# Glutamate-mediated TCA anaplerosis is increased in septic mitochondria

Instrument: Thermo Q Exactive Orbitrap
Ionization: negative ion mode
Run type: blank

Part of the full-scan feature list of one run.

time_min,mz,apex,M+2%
29.34,554.348,3.1e5,-
29.34,499.377,1.7e5,-
29.35,444.390,5.8e5,-
29.35,460.377,4.1e5,-
29.35,269.261,2.2e5,-
29.35,120.931,1.7e5,-
29.35,271.192,1.6e5,-
29.35,143.992,1.5e5,-
29.36,624.533,2.3e5,-
29.36,194.119,1.8e5,-
29.36,79.958,1.8e5,-
29.37,266.148,3.7e5,-
29.37,99.007,2.6e5,-
29.37,347.152,2.1e5,-
29.38,347.235,1.8e5,-
29.38,663.536,1.8e5,-
29.38,381.277,1.6e5,-
29.38,700.608,1.6e5,-
29.39,302.235,2.6e6,-
29.39,301.218,2.0e6,-
29.39,375.266,4.1e5,-
29.39,459.382,3.6e5,-
29.39,287.224,2.7e5,-
29.39,612.570,2.5e5,-
29.39,322.240,1.5e5,-
29.41,313.214,1.5e5,-
29.42,310.157,1.6e5,-
29.43,599.521,5.5e5,-
29.43,339.303,4.3e5,-
29.43,699.605,3.2e5,-
29.43,241.182,1.9e5,-
29.43,417.277,1.6e5,-
29.43,393.294,1.6e5,-
29.44,185.155,8.5e5,-
29.44,417.335,5.8e5,-
29.44,442.375,2.9e5,-
29.45,113.022,1.1e6,-
29.45,291.161,2.1e5,-
29.45,453.371,1.6e5,-
29.46,103.040,3.0e6,-
29.46,298.157,1.8e6,-
29.46,299.235,4.4e5,-
29.46,108.996,2.6e5,-
29.46,427.283,2.2e5,-
29.46,174.114,1.5e5,-
29.47,598.518,1.4e6,-
29.47,309.154,9.4e5,-
29.47,415.355,4.6e5,-
29.47,479.387,4.2e5,-
29.47,397.272,2.4e5,-
29.47,601.493,2.3e5,-
29.47,334.240,1.6e5,-
29.47,393.350,1.5e5,-
29.48,314.271,1.8e5,-
29.49,142.124,8.1e5,-
29.49,393.296,2.8e5,-
29.49,466.439,1.7e5,-
29.49,269.213,2.2e6,-
29.49,213.075,1.5e5,-
29.50,346.261,7.7e5,-
29.50,508.414,1.5e5,-
29.51,611.594,1.4e6,-
29.51,429.371,4.2e5,-
29.52,695.540,6.9e5,-
29.53,372.256,6.2e5,-
29.53,183.012,5.7e5,-
29.53,379.157,4.3e5,-
29.53,255.228,2.7e5,-
29.53,836.653,2.4e5,-
29.54,247.171,6.3e5,-
29.54,344.245,3.1e5,-
29.54,612.597,3.1e5,-
29.54,629.429,1.8e5,-
29.54,340.287,1.6e5,-
29.54,558.422,1.5e5,-
29.55,610.591,3.6e6,-
29.55,315.255,1.9e6,-
29.55,418.305,1.1e6,-
29.55,943.861,5.3e5,-
29.55,653.469,4.1e5,-
29.55,401.315,2.3e5,-
29.55,966.898,1.5e5,-
29.56,256.240,9.6e5,-
29.56,393.282,8.2e5,-
29.56,302.235,7.3e5,-
29.56,313.239,5.7e5,-
29.56,515.420,5.5e5,-
29.56,574.474,4.0e5,-
29.56,459.357,1.8e5,-
29.57,486.393,1.0e6,-
29.57,536.445,3.3e5,-
29.58,426.372,4.8e5,-
29.58,371.293,4.0e5,-
29.58,956.873,2.7e5,-
29.58,492.382,1.6e5,-
29.59,608.502,1.9e5,-
29.60,333.256,5.2e5,-
29.60,311.224,2.7e5,-
29.60,944.865,2.0e5,-
29.60,313.182,1.7e5,-
29.60,465.335,1.7e5,-
29.61,942.858,8.3e5,-
29.61,268.193,2.6e5,-
29.61,460.369,2.1e5,-
29.62,369.277,1.2e6,-
29.62,277.182,7.0e5,-
29.62,317.213,3.6e5,-
29.62,377.295,2.3e5,-
29.62,405.254,1.9e5,-
29.62,435.317,1.8e5,-
29.63,401.340,1.2e6,-
29.63,257.241,4.6e5,-
29.63,462.348,3.2e5,-
29.63,169.124,2.3e5,-
29.63,255.241,2.0e5,-
29.63,213.075,1.7e5,-
29.64,285.256,2.3e5,-
29.65,197.155,6.7e5,-
29.65,198.187,1.7e5,-
29.65,270.245,1.5e5,-
29.66,185.155,2.8e6,-
29.66,424.392,2.2e6,-
29.66,299.224,7.6e5,-
29.66,499.414,2.8e5,-
29.66,461.154,2.0e5,-
29.66,300.255,1.8e5,-
29.66,267.159,1.5e5,-
29.67,280.266,5.2e5,-
29.67,491.379,3.2e5,-
29.67,324.256,2.1e5,-
29.67,399.361,1.8e5,-
29.67,505.394,1.7e5,-
29.70,425.396,6.0e5,-
29.70,459.329,1.5e5,-
29.71,485.398,2.3e6,-
29.71,257.241,3.9e5,-
29.71,265.229,2.6e5,-
29.72,817.669,2.1e5,-
29.73,352.250,2.2e5,-
29.74,568.508,3.8e5,-
29.75,348.240,2.3e5,-
29.75,417.277,2.1e5,-
29.76,359.256,8.5e5,-
29.76,389.292,4.6e5,-
29.77,271.229,2.5e6,-
29.77,243.197,7.8e5,-
29.77,267.234,4.8e5,-
29.77,299.235,4.3e5,-
29.77,393.296,2.4e5,-
29.77,319.229,2.1e5,-
29.77,511.450,2.1e5,-
29.78,429.371,2.6e5,-
29.78,552.513,1.7e5,-
29.79,424.356,3.6e5,-
29.80,221.155,2.6e6,-
29.80,393.295,2.7e5,-
29.80,515.445,1.6e5,-
29.80,244.201,1.5e5,-
29.81,405.313,2.9e5,-
29.81,498.393,2.0e5,-
29.81,482.435,1.9e5,-
29.82,414.303,5.8e5,-
29.82,257.241,3.0e5,-
29.82,389.282,2.5e5,-
29.82,310.157,1.5e5,-
29.83,468.455,2.6e5,-
29.83,430.298,1.8e5,-
29.84,349.167,3.5e5,-
29.84,365.282,2.3e5,-
29.85,312.173,2.0e6,-
29.85,267.245,1.8e5,-
29.85,508.414,1.5e5,-
29.87,354.266,4.6e5,-
29.87,415.319,2.8e5,-
29.87,197.155,2.4e5,-
29.88,425.304,1.0e6,-
29.88,293.213,4.9e5,-
29.88,504.432,3.9e5,-
29.88,401.259,3.4e5,-
29.89,353.318,1.7e6,-
29.89,279.146,6.0e5,-
29.89,529.480,5.9e5,-
29.89,323.235,2.4e5,-
29.89,422.311,2.1e5,-
29.89,184.171,1.6e5,-
29.90,287.224,5.9e5,-
29.90,299.187,1.5e5,-
29.91,521.139,2.3e5,-
29.92,279.164,8.3e5,-
29.93,461.118,3.1e5,-
29.94,278.225,3.4e5,-
29.94,393.296,2.8e5,-
29.94,257.156,2.1e5,-
29.95,295.229,7.1e5,-
29.95,433.334,5.8e5,-
29.95,268.229,3.7e5,-
29.95,484.414,3.4e5,-
29.95,328.250,3.4e5,-
29.95,234.114,2.1e5,-
29.95,281.224,1.7e5,-
